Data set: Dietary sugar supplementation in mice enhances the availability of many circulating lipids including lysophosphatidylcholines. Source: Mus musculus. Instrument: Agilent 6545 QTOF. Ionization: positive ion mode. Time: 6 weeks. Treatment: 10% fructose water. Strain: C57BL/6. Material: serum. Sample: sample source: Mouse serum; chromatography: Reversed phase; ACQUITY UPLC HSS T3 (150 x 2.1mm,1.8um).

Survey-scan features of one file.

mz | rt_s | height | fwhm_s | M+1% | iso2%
832.2 | 1289 | 7.6e3 | 5 | 82 | -
672.6 | 1298 | 7.1e3 | 6 | 42 | 10
650.6 | 1298 | 3.9e3 | 6 | 48 | 13
737.8 | 1298 | 2.7e3 | 5 | 47 | 12
766.7 | 1307 | 2.4e3 | 6 | 54 | 16
735.6 | 1313 | 3.2e3 | 9 | 53 | 17
906.3 | 1323 | 3.3e3 | 5 | 89 | -
711.6 | 1324 | 8.5e3 | 9 | 45 | 13
369.4 | 1324 | 2.8e3 | 10 | - | -
940.7 | 1326 | 5.0e3 | 5 | 81 | -
945.7 | 1326 | 3.9e3 | 5 | 60 | 26
990.8 | 1329 | 2.4e3 | 5 | 63 | 26
687.6 | 1334 | 3.0e3 | 11 | 45 | 13
966.8 | 1338 | 1.4e4 | 5 | 66 | 20
971.7 | 1338 | 7.6e3 | 5 | 65 | 21
735.6 | 1338 | 3.5e3 | 5 | 53 | 17
1036.8 | 1338 | 2.7e3 | 5 | 68 | 27
812.7 | 1339 | 8.2e3 | 5 | 55 | 20
788.7 | 1339 | 2.9e3 | 2 | 79 | 21
817.6 | 1340 | 4.7e3 | 6 | 58 | 16
882.7 | 1340 | 3.3e3 | 5 | 59 | 23
916.7 | 1340 | 2.7e3 | 11 | 66 | -
774.7 | 1341 | 7.5e3 | 5 | 56 | -
1016.8 | 1341 | 2.2e3 | 5 | 63 | 27
997.7 | 1349 | 5.8e3 | 6 | 73 | 25
992.8 | 1349 | 1.4e4 | 5 | 62 | 23
1062.8 | 1350 | 2.3e3 | 6 | 72 | -
750.7 | 1351 | 1.6e4 | 6 | 50 | 14
764.7 | 1351 | 7.1e3 | 6 | 53 | 16
1012.8 | 1351 | 5.1e3 | 7 | 71 | 27
774.7 | 1351 | 3.7e3 | 5 | 54 | 18
942.8 | 1352 | 2.8e4 | 6 | 64 | 18
947.7 | 1352 | 1.1e4 | 8 | 69 | 19
892.7 | 1357 | 4.9e3 | 15 | 63 | -
897.7 | 1357 | 3.0e3 | 8 | 60 | -
973.7 | 1362 | 1.4e4 | 7 | 62 | 20
1040.9 | 1362 | 2.2e3 | 5 | 14 | -
1052.9 | 1362 | 2.7e3 | 6 | 79 | -
893.7 | 1362 | 2.5e3 | 8 | - | -
968.8 | 1363 | 5.3e4 | 6 | 63 | 17
1038.8 | 1363 | 8.4e3 | 6 | 76 | -
989.8 | 1365 | 3.7e3 | 10 | 32 | -
923.7 | 1365 | 6.8e3 | 11 | 59 | -
918.8 | 1366 | 2.3e4 | 9 | 61 | -
988.8 | 1367 | 5.3e3 | 11 | - | -
1015.9 | 1368 | 3.8e3 | 3 | 44 | -
938.8 | 1372 | 3.1e3 | 12 | 63 | -
868.7 | 1372 | 8.3e3 | 12 | 60 | -
994.8 | 1373 | 3.2e4 | 5 | 66 | 19
999.7 | 1373 | 4.8e3 | 5 | 66 | 25
1028.9 | 1373 | 3.9e3 | 9 | 73 | -
1064.9 | 1373 | 4.1e3 | 5 | 73 | 26
944.8 | 1374 | 8.0e4 | 7 | 62 | 16
949.7 | 1374 | 1.3e4 | 10 | 61 | 20
1014.9 | 1374 | 1.3e4 | 8 | 66 | -
991.9 | 1378 | 4.6e3 | 2 | 32 | -
818.7 | 1379 | 3.6e3 | 8 | 61 | 20
996.8 | 1379 | 2.3e3 | 2 | - | -
899.7 | 1380 | 1.1e4 | 5 | 62 | -
978.8 | 1380 | 5.1e3 | 3 | 63 | 23
964.8 | 1380 | 1.7e4 | 3 | 68 | -
894.8 | 1381 | 8.7e4 | 5 | 55 | -
844.7 | 1381 | 1.4e4 | 8 | 57 | 17
914.8 | 1381 | 4.8e3 | 9 | 61 | -
997.8 | 1382 | 3.7e3 | 6 | 53 | -
996.8 | 1382 | 3.5e3 | 4 | - | -
975.7 | 1382 | 6.6e3 | 6 | 64 | 22
970.8 | 1383 | 8.5e4 | 5 | 61 | 16
1040.9 | 1383 | 8.0e3 | 5 | 77 | 25
1054.9 | 1383 | 2.7e3 | 5 | 77 | 28
967.8 | 1385 | 2.6e3 | 2 | - | -
875.7 | 1386 | 6.5e3 | 14 | 57 | 18
944.8 | 1386 | 3.5e3 | 2 | - | -
870.8 | 1386 | 8.0e4 | 10 | - | -
940.8 | 1386 | 1.9e4 | 11 | 59 | -
955.9 | 1386 | 3.6e3 | 13 | - | -
872.8 | 1387 | 9.7e3 | 11 | 20 | 4
954.8 | 1388 | 5.2e3 | 6 | - | -
942.8 | 1388 | 3.3e3 | 13 | - | -
871.8 | 1388 | 4.2e4 | 11 | - | -
925.7 | 1388 | 2.0e4 | 6 | 56 | -
980.9 | 1388 | 4.7e3 | 4 | - | -
920.8 | 1389 | 3.3e5 | 4 | 71 | 18
990.9 | 1389 | 5.7e4 | 5 | 64 | 18
1004.9 | 1389 | 1.5e4 | 5 | 65 | 21
954.8 | 1389 | 5.1e3 | 8 | - | -
908.8 | 1389 | 3.6e3 | 4 | 61 | -
946.8 | 1391 | 2.2e5 | 6 | 68 | 18
1016.9 | 1391 | 2.5e4 | 6 | 74 | 20
1030.9 | 1391 | 8.1e3 | 6 | 64 | 23
951.7 | 1392 | 1.3e4 | 6 | 65 | 18
952.7 | 1394 | 7.4e3 | 3 | - | -
858.8 | 1394 | 2.7e3 | 6 | 53 | 21
738.6 | 1396 | 3.1e3 | 8 | 49 | 14
924.8 | 1397 | 2.0e4 | 2 | - | -
908.8 | 1397 | 2.5e3 | 3 | - | -
901.7 | 1398 | 1.4e4 | 6 | 62 | -
794.7 | 1398 | 3.4e3 | 7 | 56 | -
980.9 | 1398 | 9.8e3 | 6 | 63 | -
927.7 | 1398 | 9.5e3 | 7 | 61 | 18
966.9 | 1399 | 3.9e4 | 6 | 61 | -
896.8 | 1400 | 2.5e5 | 6 | 58 | -
820.7 | 1400 | 1.7e4 | 3 | 55 | -
924.8 | 1401 | 4.0e4 | 5 | - | -
890.8 | 1401 | 6.0e3 | 6 | 59 | 18
972.8 | 1402 | 1.2e4 | 9 | 68 | -
851.7 | 1402 | 6.4e3 | 4 | 51 | 13
846.8 | 1403 | 2.4e5 | 5 | 53 | 12
916.8 | 1403 | 6.0e4 | 5 | 56 | 14
930.9 | 1403 | 1.5e4 | 5 | 57 | 16
876.8 | 1404 | 2.6e3 | 2 | - | -
877.7 | 1405 | 2.0e4 | 5 | 55 | 14
575.5 | 1405 | 2.2e3 | 6 | 42 | -
872.8 | 1406 | 1.0e6 | 5 | 57 | 18
942.9 | 1406 | 2.8e5 | 5 | 61 | 16
956.9 | 1406 | 7.0e4 | 5 | 59 | 15
983.9 | 1406 | 1.1e4 | 6 | - | -
928.8 | 1406 | 4.0e3 | 5 | 68 | -
898.8 | 1407 | 3.3e5 | 7 | 71 | 20
968.9 | 1408 | 7.9e4 | 6 | 58 | 16
982.9 | 1408 | 1.8e4 | 6 | - | -
984.9 | 1408 | 3.4e3 | 6 | 22 | -
922.8 | 1409 | 5.1e5 | 5 | 65 | -
992.9 | 1409 | 8.6e4 | 4 | 64 | -
1006.9 | 1409 | 2.1e4 | 4 | 64 | -
910.8 | 1409 | 5.1e3 | 6 | 62 | 23
980.9 | 1409 | 3.3e3 | 3 | - | -
927.7 | 1409 | 1.2e4 | 6 | 63 | -
948.8 | 1410 | 2.4e5 | 5 | 69 | 19
1018.9 | 1410 | 2.7e4 | 5 | 63 | 20
1032.9 | 1410 | 6.7e3 | 5 | 67 | 26
808.7 | 1410 | 2.7e3 | 7 | 50 | 16
974.8 | 1412 | 8.2e3 | 7 | 94 | -
953.8 | 1412 | 6.7e3 | 6 | 62 | 20
834.8 | 1412 | 5.9e3 | 6 | 51 | 16
904.8 | 1412 | 2.2e3 | 7 | 61 | -
860.8 | 1414 | 1.6e4 | 5 | 53 | 15
930.8 | 1414 | 5.4e3 | 5 | 63 | 19
886.8 | 1415 | 1.0e4 | 5 | 66 | 16
903.7 | 1417 | 1.3e4 | 5 | 55 | -
982.9 | 1417 | 1.4e4 | 5 | 62 | -
898.8 | 1418 | 3.1e5 | 5 | 64 | -
968.9 | 1418 | 5.9e4 | 4 | 60 | -
929.8 | 1418 | 1.2e4 | 6 | 61 | 18
924.8 | 1418 | 3.1e5 | 4 | 75 | 20
994.9 | 1418 | 5.4e4 | 5 | 64 | 17
1008.9 | 1418 | 1.4e4 | 5 | 62 | 22
1021.9 | 1418 | 2.4e3 | 7 | - | -
951.8 | 1419 | 1.7e4 | 7 | 38 | 10
796.7 | 1419 | 3.0e3 | 5 | 58 | 22
853.7 | 1420 | 7.1e3 | 3 | 49 | 17
822.8 | 1420 | 3.6e4 | 4 | 46 | 11
892.8 | 1420 | 1.1e4 | 4 | 55 | 16
1143.0 | 1420 | 3.9e3 | 4 | 77 | -
906.8 | 1420 | 3.2e3 | 4 | 63 | 23
848.8 | 1421 | 4.1e5 | 5 | 64 | 15
918.9 | 1421 | 1.3e5 | 5 | 59 | 14
932.9 | 1421 | 2.9e4 | 5 | 57 | 15
880.7 | 1422 | 7.2e3 | 4 | - | -
575.5 | 1423 | 5.7e3 | 6 | 38 | -
874.8 | 1424 | 2.2e6 | 6 | 62 | 17
944.9 | 1424 | 6.4e5 | 5 | 65 | 22
958.9 | 1424 | 1.8e5 | 5 | 64 | 16
930.8 | 1424 | 1.2e4 | 5 | 52 | -
577.5 | 1424 | 4.2e3 | 6 | 41 | 9
915.8 | 1424 | 2.9e3 | 5 | 81 | -
601.5 | 1424 | 6.2e3 | 5 | 37 | 25
900.8 | 1425 | 7.4e5 | 6 | 64 | 21
970.9 | 1425 | 1.8e5 | 5 | 64 | 17
984.9 | 1425 | 4.0e4 | 5 | 60 | 16
956.9 | 1425 | 2.8e3 | 5 | 62 | -
879.7 | 1426 | 1.4e4 | 9 | - | -
836.8 | 1427 | 2.3e3 | 2 | - | -
973.9 | 1427 | 3.4e3 | 4 | - | -
712.6 | 1428 | 3.1e3 | 4 | 52 | 12
905.8 | 1428 | 1.0e4 | 5 | 56 | -
950.8 | 1429 | 2.8e4 | 5 | 65 | -
976.8 | 1429 | 5.4e3 | 5 | 77 | 30
836.8 | 1429 | 6.8e3 | 2 | 53 | -
1020.9 | 1429 | 3.7e3 | 5 | 71 | -
906.8 | 1431 | 2.8e3 | 6 | 72 | -
862.8 | 1431 | 2.5e4 | 6 | 51 | 13
932.9 | 1432 | 8.2e3 | 7 | 57 | -
867.7 | 1432 | 2.3e3 | 5 | 46 | 21
952.8 | 1433 | 9.8e3 | 7 | 74 | -
282.3 | 1433 | 4.4e3 | 13 | 18 | 10
726.6 | 1433 | 2.8e3 | 5 | 58 | 15
888.8 | 1434 | 2.8e4 | 5 | 56 | 15
958.9 | 1434 | 1.2e4 | 6 | 57 | -
1022.9 | 1434 | 3.4e3 | 6 | - | -
893.8 | 1434 | 2.7e3 | 4 | 56 | -
367.3 | 1434 | 2.7e3 | 4 | 30 | -
952.8 | 1435 | 1.1e4 | 3 | 67 | 27
914.8 | 1435 | 3.5e3 | 5 | 82 | -
1010.9 | 1435 | 7.1e3 | 5 | 67 | -
931.8 | 1435 | 6.2e3 | 6 | 71 | 19
1023.9 | 1435 | 2.3e3 | 5 | - | -
996.9 | 1436 | 2.4e4 | 5 | 64 | -
693.6 | 1436 | 2.0e4 | 3 | 45 | 9
688.6 | 1436 | 4.9e5 | 4 | 54 | 10
926.8 | 1436 | 9.9e4 | 6 | 58 | -
671.6 | 1436 | 3.9e3 | 4 | 53 | 13
876.8 | 1437 | 3.2e5 | 1 | - | -
881.8 | 1438 | 1.7e4 | 5 | 57 | 13
880.8 | 1438 | 3.1e3 | 2 | - | -
950.9 | 1438 | 2.2e3 | 2 | - | -
824.8 | 1439 | 8.4e3 | 6 | 48 | 14
850.8 | 1440 | 2.1e5 | 5 | 55 | 12
920.9 | 1440 | 7.9e4 | 5 | 56 | 13
934.9 | 1440 | 1.7e4 | 5 | 51 | 16
894.8 | 1440 | 3.7e3 | 6 | 62 | -
876.8 | 1440 | 2.2e6 | 5 | 61 | 17
946.9 | 1440 | 7.9e5 | 6 | 64 | 21
960.9 | 1440 | 2.0e5 | 6 | 63 | 17
932.9 | 1440 | 1.3e4 | 5 | 58 | -
577.5 | 1440 | 1.1e4 | 5 | 37 | 8
603.5 | 1440 | 7.4e3 | 6 | 41 | 12
917.8 | 1441 | 2.8e3 | 5 | 91 | -
902.8 | 1441 | 6.5e5 | 6 | 63 | 21
972.9 | 1442 | 2.3e5 | 6 | 64 | 17
986.9 | 1442 | 4.7e4 | 6 | 61 | 16
714.6 | 1443 | 1.6e6 | 3 | 53 | -
928.8 | 1443 | 3.0e4 | 7 | 77 | 25
369.4 | 1444 | 5.9e5 | 6 | 27 | 3
161.1 | 1444 | 9.6e3 | 6 | 14 | 14
697.6 | 1444 | 8.0e3 | 6 | 49 | 14
175.1 | 1444 | 4.9e3 | 6 | - | -
257.2 | 1444 | 3.2e3 | 6 | - | -
998.9 | 1444 | 9.3e3 | 7 | 65 | 23
907.8 | 1445 | 5.0e3 | 8 | 54 | 20
243.2 | 1445 | 3.5e3 | 6 | 23 | -
864.8 | 1445 | 3.8e3 | 2 | - | -
1012.9 | 1445 | 2.9e3 | 6 | 65 | 27
741.6 | 1445 | 2.5e3 | 7 | 49 | 17
381.4 | 1446 | 2.3e3 | 7 | 35 | -
719.6 | 1446 | 2.8e4 | 5 | 42 | 10
865.8 | 1447 | 4.3e3 | 3 | 40 | 8
702.6 | 1448 | 1.0e4 | 5 | 51 | 12
954.9 | 1448 | 2.6e3 | 12 | 71 | -
890.8 | 1449 | 2.8e4 | 4 | 54 | 15
864.8 | 1449 | 1.0e4 | 4 | 56 | 17
895.8 | 1449 | 2.4e3 | 3 | 63 | -
669.6 | 1449 | 2.3e3 | 2 | 56 | -
664.6 | 1449 | 6.3e4 | 3 | 42 | 7
383.4 | 1449 | 8.2e3 | 5 | 31 | 5
916.8 | 1449 | 5.3e3 | 4 | 68 | 29
695.6 | 1450 | 1.8e4 | 3 | 43 | -
728.6 | 1450 | 1.7e4 | 4 | 51 | 14
287.3 | 1450 | 2.8e3 | 2 | - | -
691.6 | 1451 | 8.7e5 | 2 | - | -
203.2 | 1453 | 6.0e3 | 7 | - | -
217.2 | 1453 | 5.5e3 | 6 | - | -
219.2 | 1453 | 5.4e3 | 6 | - | -
201.2 | 1453 | 5.3e3 | 7 | 14 | -
287.3 | 1453 | 5.1e3 | 2 | - | -
165.2 | 1453 | 3.8e3 | 6 | 17 | -
151.1 | 1453 | 3.3e3 | 6 | 12 | -
205.2 | 1453 | 3.3e3 | 7 | - | -
261.3 | 1453 | 2.9e3 | 7 | 26 | -
690.6 | 1453 | 3.3e6 | 2 | 58 | 13
369.4 | 1454 | 2.3e6 | 6 | 27 | 3
673.6 | 1454 | 6.1e4 | 6 | 43 | 8
161.1 | 1454 | 3.1e4 | 6 | 13 | 12
175.1 | 1454 | 1.7e4 | 7 | 14 | -
1041.9 | 1454 | 1.1e4 | 5 | 77 | 27
247.2 | 1454 | 6.2e3 | 6 | 17 | 20
229.2 | 1454 | 5.7e3 | 7 | 20 | -
386.4 | 1454 | 4.0e3 | 7 | - | -
179.2 | 1454 | 3.0e3 | 7 | 17 | -
313.3 | 1454 | 2.5e3 | 7 | 28 | -
690.6 | 1454 | 3.4e6 | 2 | 56 | 13
243.2 | 1454 | 1.1e4 | 7 | 21 | 22
257.2 | 1454 | 9.8e3 | 7 | - | -
215.2 | 1454 | 8.3e3 | 6 | 18 | -
259.2 | 1454 | 6.8e3 | 7 | - | -
233.2 | 1454 | 5.3e3 | 6 | 18 | -
189.2 | 1454 | 5.2e3 | 6 | - | -
193.2 | 1454 | 4.7e3 | 6 | 16 | -
305.2 | 1454 | 4.3e3 | 7 | 30 | -
273.3 | 1454 | 4.1e3 | 6 | 26 | 16
207.2 | 1454 | 2.7e3 | 6 | 21 | -
221.2 | 1454 | 2.5e3 | 7 | 19 | -
717.6 | 1455 | 1.3e4 | 8 | 32 | 9
963.9 | 1457 | 4.2e3 | 2 | 35 | 10
904.8 | 1457 | 1.6e5 | 5 | 58 | 14
878.8 | 1457 | 8.3e4 | 4 | 51 | 11
948.9 | 1457 | 3.3e4 | 4 | 58 | 17
852.8 | 1457 | 5.1e3 | 5 | 58 | 17
974.9 | 1458 | 6.0e4 | 4 | 61 | 16
930.9 | 1458 | 3.6e4 | 5 | 62 | 17
988.9 | 1458 | 1.3e4 | 5 | - | -
1000.9 | 1458 | 1.2e4 | 5 | 64 | 23
962.9 | 1458 | 7.0e3 | 3 | 62 | 21
922.9 | 1458 | 2.5e3 | 5 | 67 | 26
936.8 | 1458 | 2.8e3 | 3 | 61 | 25
956.9 | 1459 | 7.9e3 | 5 | 71 | 28
695.6 | 1459 | 1.6e4 | 5 | - | -
989.9 | 1459 | 8.4e3 | 5 | 30 | -
1014.9 | 1459 | 3.7e3 | 6 | 63 | 23
1026.9 | 1459 | 3.0e3 | 5 | 65 | 24
909.8 | 1460 | 4.6e3 | 4 | 75 | -
936.8 | 1460 | 2.4e3 | 3 | 70 | 29
716.6 | 1461 | 2.5e4 | 7 | 47 | -
742.7 | 1461 | 1.2e4 | 4 | 55 | 12
397.4 | 1461 | 3.9e3 | 4 | 31 | -
705.6 | 1462 | 6.5e4 | 2 | - | -
709.6 | 1463 | 6.1e3 | 2 | 45 | 12
383.4 | 1463 | 9.5e4 | 2 | 24 | 3
918.8 | 1463 | 2.8e3 | 6 | 61 | -
704.6 | 1464 | 1.5e5 | 4 | - | -
706.6 | 1464 | 1.4e4 | 4 | 14 | 3
671.6 | 1464 | 4.7e3 | 11 | 50 | -
666.6 | 1464 | 1.1e6 | 2 | - | -
369.4 | 1464 | 8.2e5 | 2 | - | -
675.6 | 1464 | 7.3e3 | 4 | 48 | 11
892.8 | 1464 | 2.8e3 | 5 | 57 | 20
305.2 | 1465 | 3.5e3 | 5 | 27 | -
640.6 | 1465 | 1.6e4 | 4 | 44 | 9
189.2 | 1466 | 3.1e3 | 6 | 23 | -
991.9 | 1466 | 2.5e3 | 5 | 76 | 30
649.6 | 1466 | 5.8e3 | 5 | 47 | 12
257.2 | 1466 | 5.1e3 | 6 | 24 | -
259.2 | 1466 | 3.9e3 | 6 | 23 | -
203.2 | 1466 | 3.4e3 | 6 | 18 | -
217.2 | 1466 | 2.9e3 | 6 | 26 | -
666.6 | 1467 | 1.8e6 | 4 | 47 | 11
369.4 | 1467 | 1.3e6 | 4 | 27 | 3
1017.9 | 1467 | 3.0e4 | 5 | 74 | 23
161.1 | 1467 | 1.7e4 | 6 | 13 | 13
175.1 | 1467 | 9.5e3 | 6 | 14 | 11
243.2 | 1467 | 5.9e3 | 6 | 27 | 27
215.2 | 1467 | 4.4e3 | 6 | - | -
219.2 | 1467 | 3.5e3 | 6 | - | -
201.2 | 1467 | 2.9e3 | 6 | 21 | -
233.2 | 1467 | 2.9e3 | 6 | 27 | -
193.2 | 1467 | 2.7e3 | 6 | 22 | -
386.4 | 1467 | 3.7e3 | 6 | 30 | -
229.2 | 1467 | 3.5e3 | 6 | 21 | 20
247.2 | 1467 | 3.4e3 | 6 | 23 | -
287.3 | 1467 | 3.2e3 | 6 | 27 | -
273.3 | 1467 | 2.6e3 | 6 | - | -
165.2 | 1467 | 2.2e3 | 6 | - | -
1320.2 | 1469 | 2.8e3 | 10 | 107 | -
862.8 | 1470 | 4.0e3 | 5 | 58 | 18
888.8 | 1470 | 3.2e3 | 6 | 66 | 26
692.6 | 1471 | 2.0e5 | 6 | 47 | 9
932.9 | 1472 | 1.7e4 | 5 | 60 | 18
906.9 | 1472 | 1.1e4 | 4 | 59 | 17
958.9 | 1472 | 9.4e3 | 5 | 62 | 22
1002.9 | 1472 | 6.5e3 | 5 | 66 | 24
976.9 | 1472 | 4.8e3 | 4 | 67 | 20
718.7 | 1473 | 4.6e4 | 4 | 44 | 10
397.4 | 1473 | 2.4e4 | 5 | 30 | 4
697.6 | 1473 | 4.7e3 | 5 | 48 | 14
1029.0 | 1473 | 3.5e3 | 5 | 62 | -
964.9 | 1474 | 4.3e3 | 5 | 68 | 28
723.6 | 1474 | 2.3e3 | 5 | 56 | 19
938.9 | 1474 | 4.2e3 | 4 | 66 | 28
654.6 | 1477 | 2.4e3 | 5 | 40 | -
680.6 | 1478 | 4.4e4 | 4 | 42 | 9
383.4 | 1478 | 3.8e4 | 5 | 26 | 4
685.6 | 1478 | 2.4e3 | 5 | 52 | -
706.7 | 1479 | 3.6e3 | 6 | 51 | 19
864.8 | 1482 | 8.6e3 | 4 | 51 | 16
960.9 | 1482 | 6.3e3 | 5 | 56 | 18
934.9 | 1482 | 5.5e3 | 4 | 65 | 18
694.7 | 1483 | 1.2e4 | 5 | 51 | 13
397.4 | 1483 | 9.4e3 | 5 | 27 | -
890.9 | 1483 | 9.0e3 | 5 | 66 | 20
916.9 | 1483 | 5.6e3 | 5 | 65 | 21
986.9 | 1483 | 3.2e3 | 5 | 62 | 21
1324.2 | 1483 | 4.2e3 | 6 | 93 | -
668.6 | 1484 | 3.1e5 | 2 | - | -
668.6 | 1486 | 3.4e5 | 3 | 49 | 9
1020.0 | 1486 | 4.6e4 | 4 | 71 | 21
1319.2 | 1486 | 3.1e3 | 4 | 102 | -
369.4 | 1486 | 6.5e5 | 6 | 26 | 3
161.1 | 1486 | 9.0e3 | 6 | 17 | 17
175.1 | 1486 | 4.6e3 | 6 | 17 | 15
257.2 | 1486 | 3.2e3 | 6 | 23 | -
243.2 | 1486 | 3.0e3 | 6 | 23 | 29
386.4 | 1486 | 2.8e3 | 7 | 33 | -
259.2 | 1486 | 2.2e3 | 6 | - | -
642.6 | 1489 | 7.9e3 | 5 | 43 | 11
918.9 | 1495 | 1.3e4 | 5 | 59 | 19
989.0 | 1495 | 7.7e3 | 5 | 68 | 21
1003.0 | 1495 | 2.4e3 | 6 | 62 | 24
892.9 | 1496 | 1.2e4 | 4 | 61 | 17
383.4 | 1496 | 9.9e3 | 6 | 30 | 5
944.9 | 1496 | 3.7e3 | 5 | 73 | 30
682.6 | 1496 | 3.5e3 | 5 | 49 | 15
962.9 | 1496 | 8.3e3 | 5 | 66 | 20
977.0 | 1496 | 2.6e3 | 4 | 67 | 27
946.9 | 1507 | 5.0e3 | 5 | 70 | 26
1017.0 | 1507 | 3.5e3 | 5 | 77 | 26
920.9 | 1508 | 4.5e3 | 5 | 60 | 19
369.4 | 1508 | 9.5e3 | 6 | - | -
991.0 | 1509 | 3.3e3 | 5 | 69 | 24
890.9 | 1517 | 3.0e3 | 6 | 61 | 22
